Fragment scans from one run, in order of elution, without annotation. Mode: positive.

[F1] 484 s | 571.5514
562.9279	113
571.5491	922
571.5593	999

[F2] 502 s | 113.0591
55.0240	196
55.0293	196
56.0506	196
59.0146	196
65.0418	196
69.0383	392
69.0465	392
113.0560	607
113.0590	999
113.0620	999

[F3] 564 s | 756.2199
166.0634	500
184.0617	500
184.0751	999
615.5428	500
729.5518	500
732.5544	500
732.5927	500
738.5897	500
754.1917	500

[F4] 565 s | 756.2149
184.0771	999
443.1988	322
568.8706	322
571.3840	322
600.5037	322
650.2460	322
710.6111	322
729.5831	322
731.5269	322
731.6147	322

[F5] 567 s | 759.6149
184.0732	999
757.2149	219

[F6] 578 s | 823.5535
184.0651	68
781.5702	211
823.5463	863
823.5544	985
823.5625	999

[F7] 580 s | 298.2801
150.1312	75
196.9125	75
228.2061	75
248.2403	116
248.2492	116
256.9595	75
266.2440	75
266.2532	229
298.2766	654
298.2840	999

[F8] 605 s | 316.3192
133.0998	54
299.2802	386
299.2850	386
299.2899	608
299.2973	277
299.3046	223
316.3178	999
316.3228	608

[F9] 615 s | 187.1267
59.9900	38
88.0182	75
104.9905	154
145.0946	116
145.0997	116
169.0882	75
169.9693	75
187.1276	999

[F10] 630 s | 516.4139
60.0645	54
115.0174	54
144.0161	168
329.2095	109
329.2198	109
330.2152	277
516.4099	500
516.4196	999

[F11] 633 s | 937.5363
835.5934	93
836.5903	140
916.0592	93
937.5310	290
937.5396	430
937.5483	999

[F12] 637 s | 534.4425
331.2091	204
516.4061	70
517.3826	207
517.3922	414
517.4051	765
517.4147	768
517.4276	488
517.4404	207
534.4414	999
534.4479	448

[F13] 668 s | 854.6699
796.5891	396
796.5970	438
796.6090	799
796.6170	680
796.6290	641
796.6370	400
796.6489	238
854.6589	999
854.6713	519
854.6796	761

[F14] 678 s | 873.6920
786.5755	364
786.5834	405
786.5992	763
786.6072	999
786.6191	470
786.6310	295
787.6021	117
873.6938	395

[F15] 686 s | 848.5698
790.6107	501
790.6226	466
848.5690	803
848.5813	999

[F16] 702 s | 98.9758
54.9861	140
58.0653	40
80.9713	40
80.9789	42
81.0349	42
98.9741	809
98.9769	999

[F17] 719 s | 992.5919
835.6024	114
992.5842	999
992.5931	827

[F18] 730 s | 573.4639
59.0601	95
59.0644	119
556.4005	47
573.4597	999
573.4698	785

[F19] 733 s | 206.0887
146.9163	160
149.0182	314
149.0234	474
149.0268	366
150.0272	999
150.0306	839
150.0341	263
206.0853	160
206.0894	263

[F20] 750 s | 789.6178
153.0865	37
754.5690	73
789.6136	999
789.6215	536
789.6295	459

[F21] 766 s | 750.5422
120.9651	42
142.0588	42
662.9119	42
688.9175	42
689.1364	42
728.5552	84
748.1887	84
750.5363	828
750.5441	961
750.5518	999

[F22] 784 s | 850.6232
792.6140	358
792.6418	207
850.6196	908
850.6279	999

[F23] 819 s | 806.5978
773.6498	74
806.5876	999
806.5997	396
806.6077	400

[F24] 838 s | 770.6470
752.6018	160
752.6406	366
752.6561	314
770.6471	999

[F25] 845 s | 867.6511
156.2032	35
808.6235	70
867.6428	694
867.6552	999

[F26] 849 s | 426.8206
222.0174	33
406.3063	33
417.8127	33
426.8193	999
426.8252	680

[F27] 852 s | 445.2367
59.0644	259
59.0687	85
185.1417	85
341.0255	85
428.3795	217
429.0875	217
445.2370	999

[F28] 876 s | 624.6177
588.5965	88
604.6055	93
606.5735	137
606.5839	274
606.5944	774
606.6048	955
606.6187	999
624.6090	959
624.6160	862
624.6266	734

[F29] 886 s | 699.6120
369.3522	574
370.3412	285
370.3521	493
370.3576	654
664.5829	124
681.6167	124
699.6021	654
699.6133	999
699.6208	493

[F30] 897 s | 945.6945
945.6497	178
945.6671	383
945.6758	592
945.6932	999
945.7062	699
945.7192	598
945.7279	569
945.7410	340
945.7627	196
945.7844	249

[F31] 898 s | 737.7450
88.1121	261
702.5577	127
737.7370	859
737.7485	999

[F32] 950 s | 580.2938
301.1281	178
301.1403	821
301.1477	535
302.1341	391
302.1440	999
302.1489	569
580.2902	723
580.3004	758

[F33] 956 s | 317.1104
88.1121	70
256.9658	108
300.2878	108
317.1146	999

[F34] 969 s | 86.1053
57.0565	322
57.0640	644
57.8931	322
58.0684	644
69.0556	322
69.0708	999
69.0755	322
70.0690	322
71.0707	322
71.0767	322

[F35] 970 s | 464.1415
74.1007	455
447.1068	852
447.1157	999
447.1277	852
464.1396	955

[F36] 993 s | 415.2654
88.1202	98
357.1417	98
415.2680	999

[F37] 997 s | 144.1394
59.0655	75
60.0501	153
74.1017	75
102.0879	75
102.0921	265
102.0964	116
102.1107	75
144.1363	999
144.1396	649
144.1431	418

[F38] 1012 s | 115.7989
72.0822	59
74.0982	999

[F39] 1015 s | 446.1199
59.0633	487
429.3730	487
430.0789	756
446.1187	999

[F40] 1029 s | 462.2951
341.0186	166
341.0238	199
429.0829	234
429.0917	267
429.1034	166
445.1101	602
445.1191	732
445.1250	999
445.1310	599
445.1370	364

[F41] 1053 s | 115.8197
72.0820	45
74.0980	999

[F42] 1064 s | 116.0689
58.0654	25
72.0823	60
74.0982	999

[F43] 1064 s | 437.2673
181.0245	134
377.1273	178
377.1849	134
379.2044	134
437.2671	999
437.2730	544

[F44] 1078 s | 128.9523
69.0711	103
84.0787	66
84.9633	103
87.0545	202
87.0572	202
111.1113	69
128.9498	886
128.9563	999

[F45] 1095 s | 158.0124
54.9840	47
97.9955	93
98.9728	476
98.9784	523
98.9826	191
98.9854	145
158.0117	999
158.0152	859

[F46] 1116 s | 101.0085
52.9950	164
55.0553	164
59.0622	999
59.0687	508
59.0731	164
59.0893	164
60.0457	328
60.0533	164

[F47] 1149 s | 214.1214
113.0363	322
127.0508	322
127.0843	484
197.1145	322
197.1264	838
197.1323	484
214.1190	999

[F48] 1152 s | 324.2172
84.0850	109
113.0618	109
149.0266	217
205.0924	109
279.1426	109
279.1497	217
279.1592	282
307.1723	109
324.2138	945
324.2189	999

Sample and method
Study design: Plasma lipidomics of women with cervical intraepithelial neoplasia grades 1 and 2/3, cervical cancer, and healthy controls. The study asks how plasma lipids change along progression from normal to precancer to cancer.
Preparation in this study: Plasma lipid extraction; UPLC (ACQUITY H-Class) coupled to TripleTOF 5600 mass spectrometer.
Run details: run type: pooled QC
Project: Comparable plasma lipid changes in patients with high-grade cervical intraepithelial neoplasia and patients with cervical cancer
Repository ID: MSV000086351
